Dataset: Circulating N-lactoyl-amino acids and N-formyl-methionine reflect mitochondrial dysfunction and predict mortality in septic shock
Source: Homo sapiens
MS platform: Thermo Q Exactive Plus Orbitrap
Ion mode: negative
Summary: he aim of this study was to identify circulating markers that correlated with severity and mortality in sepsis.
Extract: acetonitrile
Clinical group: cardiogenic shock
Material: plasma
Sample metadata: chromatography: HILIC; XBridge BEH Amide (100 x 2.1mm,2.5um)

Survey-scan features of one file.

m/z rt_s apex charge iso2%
300.040 222 2.8e6 1 4
311.071 222 2.5e6 1 6
92.035 222 2.4e6 - -
221.111 222 2.3e6 - -
215.073 222 2.1e6 - -
182.028 222 2.0e6 1 -
75.009 222 1.8e6 1 21
151.007 222 1.1e6 - -
255.233 222 1.0e6 1 -
217.096 222 1.0e6 - -
107.062 222 9.8e5 1 -
224.057 222 9.2e5 - -
103.040 224 1.6e7 1 1
101.025 224 5.2e6 1 2
151.026 224 2.3e6 1 -
167.046 224 1.2e6 1 -
85.005 224 1.1e6 - -
92.928 225 7.9e6 - -
197.808 225 9.2e5 - -
194.046 226 3.0e7 1 -
94.925 226 5.7e6 - -
100.004 226 1.9e6 - -
274.003 226 1.3e6 - -
345.156 227 5.7e6 1 3
137.024 227 1.1e6 1 -
93.035 227 9.9e5 - -
230.023 227 9.5e5 1 33
216.981 228 2.5e7 1 4
225.025 228 2.6e6 - -
101.061 228 1.2e6 - -
229.049 230 1.4e6 1 37
82.954 230 1.3e6 - -
96.922 230 1.1e6 - -
443.193 230 8.4e5 1 -
92.928 231 9.1e6 - -
134.895 231 5.3e6 - -
126.905 231 2.7e6 - -
136.892 231 1.6e6 - -
246.992 231 1.5e6 1 -
511.291 231 1.2e6 1 -
336.073 231 1.2e6 1 -
382.167 232 7.7e7 1 4
418.143 232 1.5e7 1 32
269.067 232 9.1e5 1 -
466.128 233 1.2e6 1 29
197.808 235 2.9e6 - -
195.811 235 2.3e6 - -
199.805 235 1.4e6 - -
117.056 235 1.2e6 1 -
85.005 235 8.5e5 - -
129.019 237 1.7e6 1 -
82.954 238 1.1e6 - -
300.040 241 2.8e6 1 5
133.051 241 1.0e6 - -
111.020 242 3.2e6 1 -
155.010 242 3.1e6 1 -
243.018 242 1.0e6 - -
203.083 243 3.1e7 1 -
188.057 243 1.2e6 - -
539.250 243 9.9e5 1 -
83.025 243 8.6e5 - -
82.954 244 2.1e6 - -
261.041 244 1.6e6 1 33
216.981 244 1.4e6 1 -
129.019 244 9.1e5 - -
92.035 246 4.1e8 1 1
89.025 247 3.6e8 1 1
190.052 247 3.3e7 1 1
193.062 247 1.7e7 - -
187.042 247 1.6e7 1 2
90.028 247 1.1e7 - -
189.056 247 8.1e6 1 14
264.089 247 6.1e6 1 2
261.079 247 6.1e6 1 3
192.066 247 4.2e6 - -
215.033 247 3.8e6 1 30
186.046 247 3.5e6 1 30
260.082 247 1.6e6 1 42
263.092 247 1.5e6 - -
256.103 247 1.5e6 - -
196.048 247 1.3e6 - -
204.048 247 1.3e6 - -
253.093 247 1.3e6 1 -
87.009 247 1.3e6 1 19
277.074 247 1.2e6 1 -
428.157 247 1.0e6 1 -
227.033 247 9.7e5 - -
182.066 247 9.4e5 - -
206.067 247 9.3e5 1 -
221.012 247 9.1e5 - -
425.147 247 9.0e5 1 -
277.015 247 8.6e5 - -
92.035 248 3.4e8 1 1
164.072 248 7.0e7 1 -
199.038 248 1.7e7 1 32
223.082 248 1.3e7 1 1
163.061 248 3.0e6 1 10
147.045 248 1.5e6 1 -
280.084 248 1.2e6 1 -
357.067 248 1.1e6 1 -
89.025 249 2.9e8 1 1
105.047 249 1.9e7 1 -
206.074 249 2.1e6 - -
203.064 249 1.9e6 - -
207.078 249 1.5e6 1 -
360.077 249 1.1e6 - -
224.022 251 2.0e6 - -
197.808 253 1.4e7 - -
195.811 253 1.1e7 - -
199.805 253 6.5e6 - -
201.802 253 1.3e6 - -
160.842 253 1.3e6 - -
162.839 253 1.3e6 - -
189.041 254 2.5e7 1 1
336.657 254 2.6e6 2 -
92.928 254 2.4e6 - -
116.072 254 2.0e6 - -
263.104 254 1.6e6 1 -
73.030 254 1.2e6 1 -
201.058 254 9.6e5 - -
204.068 254 9.3e5 1 -
674.322 254 9.0e5 1 8
173.057 254 8.8e5 - -
129.019 254 8.3e5 1 -
208.935 254 8.3e5 - -
130.087 255 8.0e7 1 -
103.040 255 8.7e6 1 -
131.091 255 5.3e6 1 -
269.055 256 1.4e6 1 34
130.051 257 6.7e6 1 -
88.041 257 1.9e6 1 -
243.062 258 1.7e7 1 1
141.017 258 5.0e6 - -
187.042 258 2.0e6 - -
189.056 258 9.5e5 - -
153.031 258 9.0e5 1 -
183.016 261 2.4e7 1 1
140.010 261 9.9e5 - -
218.104 262 2.8e6 1 -
165.005 262 1.3e6 1 -
247.063 263 1.1e6 1 -
119.035 265 3.3e7 1 1
149.046 265 1.9e6 1 -
216.088 265 1.4e6 1 -
142.051 266 1.1e6 1 -
130.087 267 4.6e7 1 -
128.072 267 8.3e5 1 6
160.062 269 6.3e6 1 -
151.061 271 3.0e6 1 -
133.051 271 9.1e5 1 -
256.060 272 4.5e6 1 32
187.038 272 2.0e6 1 33
144.067 272 1.5e6 1 -
260.024 272 9.4e5 - -
116.035 273 2.0e6 1 -
126.020 273 1.6e6 1 -
279.089 273 8.3e5 1 -
148.044 274 7.6e6 - -
75.009 274 1.6e6 1 4
258.075 274 1.3e6 1 34
144.030 276 4.7e6 1 1
126.020 277 3.2e6 1 -
255.088 277 2.0e6 1 -
151.007 278 3.2e6 1 5
171.041 278 8.9e5 1 -
154.062 279 2.1e6 1 -
176.093 279 1.7e6 1 -
202.109 280 2.6e6 1 -
311.666 285 1.2e7 2 -
624.339 285 3.2e6 1 8
356.099 285 2.1e6 1 3
96.021 286 2.7e6 1 -
387.054 286 1.7e6 1 2
222.135 286 1.2e6 1 -
468.171 286 1.0e6 1 -
182.032 287 9.6e7 1 1
180.067 287 2.0e7 1 -
165.005 287 1.6e7 1 1
139.026 287 1.3e7 1 1
183.029 287 1.7e6 1 -
101.061 287 9.9e5 - -
509.127 290 1.6e6 1 -
326.089 291 2.3e7 1 2
199.969 291 6.4e6 1 9
146.046 291 5.3e6 1 -
653.184 291 2.0e6 1 -
83.025 291 1.1e6 1 -
514.137 291 1.0e6 1 7
82.954 291 9.3e5 - -
116.072 292 8.0e7 1 -
117.075 292 4.4e6 1 -
451.103 292 2.9e6 1 -
473.085 292 8.7e5 1 -
128.035 293 4.6e7 1 1
146.046 293 1.0e7 1 -
129.039 293 2.5e6 1 -
124.007 294 3.4e7 1 4
271.004 294 2.7e6 1 9
249.022 294 1.7e6 - -
134.895 294 8.9e5 - -
105.019 296 2.6e6 - -
83.025 296 1.1e6 - -
255.088 297 2.1e6 1 -
293.069 298 1.5e6 1 -
169.062 300 1.4e6 1 -
114.056 302 5.8e7 1 -
105.019 302 1.4e7 1 1
141.017 302 8.6e6 - -
113.024 302 5.6e6 - -
180.034 302 2.7e6 1 -
163.025 302 1.6e6 - -
308.099 302 1.4e6 - -
360.097 302 9.7e5 1 -
92.035 303 1.6e7 - -
294.120 303 1.2e7 1 -
300.140 303 8.2e6 1 -
287.052 303 2.4e6 1 -
175.072 303 2.3e6 - -
196.059 303 1.9e6 - -
242.052 303 1.5e6 1 -
210.089 303 1.2e6 - -
111.020 303 1.2e6 - -
103.004 303 1.1e6 - -
132.067 303 1.0e6 - -
304.071 303 9.8e5 - -
187.073 303 9.6e5 - -
248.072 303 9.6e5 - -
314.119 303 9.0e5 - -
89.025 304 3.0e7 - -
101.025 304 1.7e7 - -
71.014 304 1.3e7 - -
74.024 304 1.1e7 - -
90.019 304 3.1e6 - -
184.098 304 2.1e6 1 -
171.078 304 1.6e6 1 -
351.141 304 1.5e6 1 -
95.014 304 1.4e6 - -
357.161 304 1.0e6 - -
215.033 305 1.3e8 1 32
221.053 305 9.1e7 - -
223.050 305 3.0e7 - -
181.072 305 1.5e7 1 1
220.050 305 6.1e6 - -
217.048 305 5.9e6 1 36
177.041 305 2.4e6 1 -
222.047 305 1.9e6 - -
360.131 305 1.1e6 1 -
91.031 305 9.8e5 - -
132.030 306 4.0e7 1 1
114.020 306 5.4e6 1 -
401.698 306 1.5e6 2 -
311.666 306 1.3e6 2 -
312.094 306 1.1e6 - -
299.099 306 1.0e6 - -
319.115 307 1.7e7 1 -
139.051 307 1.1e7 1 -
325.135 307 1.1e7 1 -
131.035 307 5.5e6 1 33
216.099 307 1.9e6 - -
196.073 307 1.2e6 - -
74.024 308 2.1e7 - -
446.203 308 3.5e6 1 -
100.031 308 1.8e6 - -
149.046 310 1.9e7 1 -
123.048 310 1.5e7 - -
173.057 310 3.0e6 1 -
228.082 310 2.8e6 - -
155.046 310 2.5e6 1 -
452.224 310 2.2e6 1 -
163.061 310 2.1e6 - -
125.024 310 1.8e6 1 -
315.094 310 1.4e6 - -
73.030 310 1.2e6 - -
135.030 311 1.4e8 1 1
179.056 311 1.0e8 1 1
185.076 311 7.0e7 1 1
89.025 311 5.5e7 1 2
92.035 311 4.1e7 - -
113.024 311 3.7e7 1 1
71.014 311 2.7e7 1 3
101.025 311 2.6e7 1 2
118.041 311 2.5e7 - -
161.046 311 2.3e7 1 1
119.035 311 2.3e7 1 1
143.035 311 1.7e7 1 -
105.038 311 1.7e7 - -
167.066 311 1.5e7 - -
239.077 311 1.3e7 1 2
149.055 311 1.1e7 - -
245.097 311 9.0e6 1 2
131.035 311 7.1e6 1 -
87.009 311 7.1e6 1 -
136.033 311 6.0e6 - -
85.030 311 5.3e6 1 16
245.078 311 5.2e6 1 -
184.073 311 4.7e6 - -
136.052 311 4.7e6 - -
90.019 311 4.5e6 - -
365.140 311 4.3e6 - -
222.062 311 3.9e6 1 -
154.062 311 3.0e6 - -
95.014 311 3.0e6 1 -
359.120 311 2.9e6 1 -
72.993 311 2.3e6 - -
75.009 311 2.2e6 - -
310.097 311 1.5e6 1 -
117.038 311 1.4e6 - -
83.014 311 1.3e6 - -
371.160 311 1.2e6 - -
75.000 311 1.1e6 - -
131.044 311 1.1e6 - -
310.658 311 1.0e6 - -
117.019 311 1.0e6 - -
318.656 311 9.6e5 2 -
316.117 311 9.5e5 - -
166.062 311 8.4e5 - -
373.126 312 1.0e7 1 -
367.105 312 8.2e6 1 3
319.663 312 7.2e6 2 -
409.695 312 6.8e6 2 -
412.705 312 4.9e6 2 -
324.073 312 3.4e6 1 -
379.146 312 3.2e6 - -
372.130 312 2.6e6 - -
366.109 312 2.1e6 - -
400.690 312 1.2e6 2 -
221.067 312 9.9e5 1 35
640.334 312 8.8e5 1 -
102.056 313 3.9e6 1 6
249.024 314 1.4e6 - -
116.929 314 1.3e6 - -
319.067 314 8.9e5 - -
101.061 314 8.5e5 - -
282.085 314 8.4e5 - -
166.013 315 9.6e6 1 1
183.016 315 5.5e6 1 -
315.042 315 4.0e6 1 -
139.026 315 3.6e6 - -
181.000 315 2.4e6 1 -
256.991 315 1.7e6 - -
278.125 315 1.3e6 - -
278.071 315 1.3e6 - -
347.085 315 1.0e6 - -
284.145 315 9.9e5 - -
145.014 315 9.5e5 - -
124.015 315 9.0e5 1 -
167.021 317 2.2e8 1 1
335.050 317 9.1e7 1 1
165.005 317 1.6e7 1 11
168.018 317 3.2e6 1 2
154.966 317 8.8e5 - -
101.025 319 2.2e6 - -
357.032 320 4.3e6 - -
303.059 320 1.3e6 1 -
323.079 321 8.3e5 1 -
149.046 323 1.3e7 1 -
83.025 324 1.4e6 1 -
165.041 325 2.4e6 1 -
89.025 326 4.2e6 - -
114.980 326 2.3e6 - -
158.970 326 1.6e6 - -
71.014 326 1.2e6 - -
91.051 329 6.3e6 - -
88.041 329 4.1e6 - -
137.996 329 1.5e6 1 -
156.927 329 1.3e6 - -
352.945 330 2.6e7 1 21
254.968 330 1.4e7 1 14
450.922 330 1.2e7 1 28
310.935 330 4.4e6 1 19
548.899 330 4.3e6 1 36
408.912 330 3.2e6 1 30
142.975 330 2.6e6 1 8
646.876 330 1.6e6 1 35
506.888 330 1.5e6 1 -
686.811 330 8.7e5 1 53
156.991 331 2.8e8 1 8
88.041 331 4.0e7 1 4
139.976 331 5.3e6 1 -
130.051 331 1.2e6 - -
91.051 332 6.9e7 1 -
189.028 332 4.9e7 1 7
186.018 332 3.0e7 1 6
218.054 332 1.6e7 1 7
221.064 332 1.2e7 - -
384.982 332 4.8e6 1 22
215.044 332 4.8e6 1 8
381.972 332 2.8e6 1 18
482.959 332 2.6e6 1 23
287.005 332 2.1e6 1 15
479.949 332 1.6e6 1 24
283.995 332 1.5e6 1 13
580.936 332 1.2e6 1 35
223.062 332 9.7e5 - -
414.008 332 9.6e5 - -
173.054 332 8.4e5 - -
157.055 333 1.4e6 - -
156.996 335 1.6e6 - -
228.039 335 1.4e6 - -
91.059 335 1.1e6 - -
